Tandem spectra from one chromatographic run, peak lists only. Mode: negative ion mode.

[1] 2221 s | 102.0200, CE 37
56.5567	100
82.1368	97
79.5104	90

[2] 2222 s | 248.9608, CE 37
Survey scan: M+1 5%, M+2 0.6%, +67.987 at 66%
112.9860	100
67.3759	13
83.2484	12
154.1628	12
198.9854	11
125.7424	11
136.4061	11
90.6248	11
144.5752	10
65.8584	10

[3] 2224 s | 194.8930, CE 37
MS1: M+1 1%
126.9054	100
194.8934	2

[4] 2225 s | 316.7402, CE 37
316.7404	100
126.9050	23
112.9860	17
73.0726	2

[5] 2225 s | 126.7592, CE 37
126.9054	100

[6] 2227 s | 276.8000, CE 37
126.9054	100
276.8000	90
71.4789	9
154.5445	3
100.7245	3
109.2113	3
72.9359	3
104.6674	3
118.1840	2

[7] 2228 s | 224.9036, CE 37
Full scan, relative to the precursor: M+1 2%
126.9054	100
70.9838	5
224.9038	4

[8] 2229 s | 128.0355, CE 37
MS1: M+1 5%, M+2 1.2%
128.0358	100
94.4320	8
86.6904	7

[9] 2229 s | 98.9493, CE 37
98.9494	100
71.7422	6
71.7387	3
97.3814	2
66.6089	2
66.7421	2

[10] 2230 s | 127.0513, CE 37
126.9054	100
127.0496	1

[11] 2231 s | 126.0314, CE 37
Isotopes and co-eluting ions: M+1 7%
98.8368	100
110.1400	100
70.2806	90
82.5686	77

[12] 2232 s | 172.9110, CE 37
75.0089	100
154.9481	46
110.8888	2
131.0903	2

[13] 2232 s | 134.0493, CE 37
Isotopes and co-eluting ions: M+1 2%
134.0475	100
107.0368	28
92.0256	9
94.1305	6

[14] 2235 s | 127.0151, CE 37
126.9054	100

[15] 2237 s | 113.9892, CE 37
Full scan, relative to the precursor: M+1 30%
52.8382	100
105.9006	96
54.9407	78

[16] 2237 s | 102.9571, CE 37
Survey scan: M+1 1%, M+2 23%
96.8681	100
75.3739	82
58.7913	81
77.1276	78
64.3670	76
50.2026	72

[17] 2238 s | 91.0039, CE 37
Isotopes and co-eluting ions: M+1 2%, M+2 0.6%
71.2510	100
71.2552	49
63.6592	26
70.6419	25
66.6480	22
63.8736	21
67.6575	21

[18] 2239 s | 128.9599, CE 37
76.4140	100
62.6161	91
86.0601	89
53.9391	87

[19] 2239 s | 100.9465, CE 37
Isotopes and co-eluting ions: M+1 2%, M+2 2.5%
100.9465	100
97.3255	7

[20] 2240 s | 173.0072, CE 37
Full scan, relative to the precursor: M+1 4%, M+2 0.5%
75.0090	100
154.9480	44
72.5531	3
166.4946	3
51.4788	2
105.3199	2
89.5014	2

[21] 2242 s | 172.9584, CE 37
75.0089	100
154.9478	49
172.9583	11
76.0194	2

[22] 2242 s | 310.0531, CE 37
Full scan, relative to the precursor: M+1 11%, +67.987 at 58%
102.0564	100
170.0440	91
188.8742	52
243.1646	48

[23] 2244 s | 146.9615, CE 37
75.9024	100
58.3993	94

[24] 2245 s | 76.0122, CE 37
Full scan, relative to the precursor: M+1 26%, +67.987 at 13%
76.0123	100
50.7229	16
51.2245	16
63.7821	15

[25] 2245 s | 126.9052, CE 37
126.9054	100

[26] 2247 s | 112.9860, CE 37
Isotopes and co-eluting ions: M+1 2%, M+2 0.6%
70.9871	100
70.9913	36
54.6134	17
89.2796	16
89.3931	15

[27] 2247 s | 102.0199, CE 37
54.4163	100
88.3072	97
90.9852	88
93.2574	87

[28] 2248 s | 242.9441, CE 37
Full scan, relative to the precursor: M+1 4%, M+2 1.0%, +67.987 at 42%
174.9564	100
146.9618	77
118.9667	33
63.9915	7

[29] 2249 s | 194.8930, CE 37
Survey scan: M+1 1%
126.9053	100
194.8935	5

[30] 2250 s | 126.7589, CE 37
126.9054	100

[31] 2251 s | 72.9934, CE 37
68.5993	100

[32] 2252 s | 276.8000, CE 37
126.9053	100
276.7999	91
260.8230	3
132.1306	2

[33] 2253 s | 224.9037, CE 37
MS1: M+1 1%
126.9053	100
224.9037	4
70.9848	3
70.9808	2

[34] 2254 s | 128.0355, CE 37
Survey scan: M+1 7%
128.0356	100
73.0794	24
65.1604	16
104.7634	15

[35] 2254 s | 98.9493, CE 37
98.9493	100
71.7408	6
68.2730	3
67.6971	3
64.6521	3
58.4657	3
62.3679	2
59.5488	2
59.6479	2

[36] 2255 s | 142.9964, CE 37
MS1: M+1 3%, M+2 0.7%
75.0090	100
72.4097	14
104.7720	10
109.2656	9
107.4111	8
57.0657	7
65.3523	7

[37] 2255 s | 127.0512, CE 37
126.9054	100

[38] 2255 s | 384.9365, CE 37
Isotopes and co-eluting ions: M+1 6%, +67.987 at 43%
112.9863	100
112.3286	18
70.3392	18
83.3936	17
66.0641	16

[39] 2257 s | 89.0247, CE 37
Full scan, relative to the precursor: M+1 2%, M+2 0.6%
89.0248	100
50.9278	18
60.9427	16

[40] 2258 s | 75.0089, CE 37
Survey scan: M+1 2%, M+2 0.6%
75.0089	100
72.9933	7

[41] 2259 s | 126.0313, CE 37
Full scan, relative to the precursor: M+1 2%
60.4771	100
71.4537	93
116.4654	93
96.6228	92
51.9030	88

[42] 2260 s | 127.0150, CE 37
126.9053	100

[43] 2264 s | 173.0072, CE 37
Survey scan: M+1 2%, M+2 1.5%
75.0089	100
154.9478	37
140.8914	2
76.9702	2

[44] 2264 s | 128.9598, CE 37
72.5583	100
123.7660	70
86.5926	66
52.7681	55
71.3907	55
127.4048	54
92.9712	52
63.4980	48

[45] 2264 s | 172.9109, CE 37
75.0089	100
154.9479	41
97.9128	3
73.0093	3
167.8699	3

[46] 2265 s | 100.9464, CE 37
100.9462	100
72.6767	11
72.6802	8
51.5372	7
86.1579	7
77.2601	7
82.5928	6

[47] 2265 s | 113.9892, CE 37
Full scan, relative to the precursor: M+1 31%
55.4533	100
80.1479	93
86.5689	93
101.9979	89

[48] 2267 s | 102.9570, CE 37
62.9400	100
78.0611	92
75.6976	90
78.4353	88
65.7025	75

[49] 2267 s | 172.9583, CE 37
75.0089	100
154.9478	60
71.2878	13
172.9580	9
97.3832	3
104.8203	3
95.8159	3
89.1938	2
68.6844	2
50.8448	2
105.5137	2

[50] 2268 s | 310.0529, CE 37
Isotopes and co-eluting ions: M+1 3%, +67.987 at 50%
102.0564	100
170.0443	85
174.0778	77
105.1414	62
208.1015	57
267.1998	57
63.9306	51

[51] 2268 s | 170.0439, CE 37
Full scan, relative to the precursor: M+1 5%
102.0563	100
114.3778	10
111.3529	10
103.4846	8
69.3152	8
51.2675	8

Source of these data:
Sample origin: Mus musculus
Acquired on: Thermo Q Exactive Plus Orbitrap
Material: primary hepatocytes
Time: 60 min after glutamine
Genotype: wild type
Treatment: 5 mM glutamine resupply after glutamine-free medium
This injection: chromatography: Other; HILICpak VT50 2D column (150 mm x 2.0 mm, 5 µm particle size, Shodex, Japan)
Dataset: GLS2KO vs WT mouse hepatocytes
